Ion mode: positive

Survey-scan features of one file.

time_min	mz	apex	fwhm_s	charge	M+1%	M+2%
8.24	139.991	1.6e1	8	-	-	-
8.25	100.511	1.7e1	3	-	-	-
8.26	250.173	1.6e1	5	-	-	-
8.26	130.009	1.5e1	7	-	-	-
8.30	228.193	6.5e1	11	1	22	-
8.32	1461.491	2.4e1	6	-	-	-
8.32	130.012	2.1e1	11	-	-	-
8.33	154.993	1.7e1	7	-	-	-
8.37	295.215	1.4e1	3	-	-	-
8.38	113.969	6.4e1	139	-	-	-
8.38	128.957	5.3e1	9	-	-	-
8.38	143.963	1.7e1	16	-	-	-
8.41	110.023	2.9e1	16	-	-	-
8.44	186.957	4.9e1	10	-	-	-
8.48	141.962	4.2e1	8	-	-	-
8.50	112.963	1.8e1	8	-	-	-
8.52	128.954	5.3e1	8	-	-	-
8.52	145.935	1.5e1	4	-	-	-
8.52	265.096	2.6e1	6	-	-	-
8.52	130.012	2.2e1	8	-	-	-
8.53	158.005	4.1e1	13	-	-	-
8.56	130.970	6.6e1	61	-	-	-
8.57	115.966	1.6e1	6	-	-	-
8.57	141.963	3.9e1	3	-	-	-
8.57	111.524	1.6e1	17	-	-	-
8.58	128.958	5.6e1	17	-	-	-
8.59	111.987	2.2e1	8	-	-	-
8.61	115.973	1.9e1	6	-	-	-
8.63	387.159	2.0e1	4	-	-	-
8.64	186.959	4.4e1	6	-	-	-
8.66	265.101	3.1e1	7	-	-	-
8.67	112.021	4.4e1	80	-	-	-
8.67	130.008	2.2e1	3	-	-	-
8.67	111.527	1.5e1	5	-	-	-
8.68	158.005	3.8e1	9	-	-	-
8.68	265.096	3.6e1	7	-	-	-
8.68	110.022	3.1e1	26	-	-	-
8.68	139.992	2.3e1	28	-	-	-
8.68	141.968	4.0e1	6	-	-	-
8.71	130.012	2.0e1	3	-	-	-
8.72	115.968	2.0e1	4	-	-	-
8.75	100.514	2.3e1	13	-	-	-
8.75	111.987	2.2e1	8	-	-	-
8.78	186.955	3.7e1	9	-	-	-
8.82	141.964	4.8e1	16	-	-	-
8.82	158.005	3.2e1	6	-	-	-
8.82	130.014	2.1e1	4	-	-	-
8.84	128.954	4.5e1	7	-	-	-
8.84	115.972	2.4e1	5	1	17	-
8.84	154.988	1.7e1	6	-	-	-
8.87	275.196	8.3e1	9	-	-	-
8.87	333.196	2.8e1	5	-	-	-
8.88	334.221	3.3e1	6	1	33	-
8.88	186.956	3.3e1	3	-	-	-
8.89	100.511	1.7e1	3	-	-	-
8.91	130.010	1.9e1	4	-	-	-
8.93	186.962	4.1e1	6	-	-	-
8.94	100.515	1.9e1	3	-	-	-
8.96	141.965	4.8e1	17	-	-	-
8.97	100.518	1.8e1	4	-	-	-
8.99	158.002	3.3e1	4	-	-	-
9.01	102.020	2.0e1	10	-	-	-
9.03	128.957	4.2e1	11	-	-	-
9.05	158.008	3.3e1	7	-	-	-
9.06	145.939	1.5e1	4	-	-	-
9.07	389.170	6.4e1	3	-	-	-
9.07	467.209	2.7e1	9	-	-	-
9.07	115.970	1.7e1	10	-	-	-
9.07	186.959	3.7e1	7	-	-	-
9.07	111.527	1.5e1	10	-	-	-
9.08	466.193	6.8e1	4	-	-	-
9.08	790.328	6.6e1	7	-	-	-
9.08	425.113	5.4e1	10	-	-	-
9.08	281.096	4.8e1	7	-	-	-
9.08	811.257	1.5e1	5	-	-	-
9.09	419.206	4.9e1	6	-	-	-
9.09	791.314	4.5e1	6	-	-	-
9.09	369.156	3.7e1	10	-	-	-
9.09	488.235	2.9e1	4	-	-	-
9.10	139.993	2.3e1	4	-	-	-
9.10	115.969	1.4e1	9	-	-	-
9.11	139.988	2.2e1	4	-	-	-
9.11	169.975	1.4e1	5	-	-	-
9.12	790.318	6.8e1	6	-	-	-
9.12	486.070	5.4e1	7	-	-	-
9.12	796.278	5.3e1	5	1	35	-
9.12	466.199	6.1e1	7	-	-	-
9.12	405.201	4.5e1	6	-	-	-
9.13	147.068	2.2e1	4	-	-	-
9.13	489.087	2.1e1	5	-	-	-
9.16	281.091	4.4e1	3	-	-	-
9.16	288.281	3.3e1	8	-	-	-
9.18	489.069	1.5e1	6	-	-	-
9.19	100.516	2.0e1	10	-	-	-
9.23	391.268	1.5e1	3	-	-	-
9.23	130.009	2.3e1	7	-	-	-
9.26	141.961	4.1e1	3	-	-	-
9.28	111.989	2.3e1	8	-	-	-
9.28	130.013	1.7e1	2	-	-	-
9.29	409.140	1.8e1	2	-	-	-
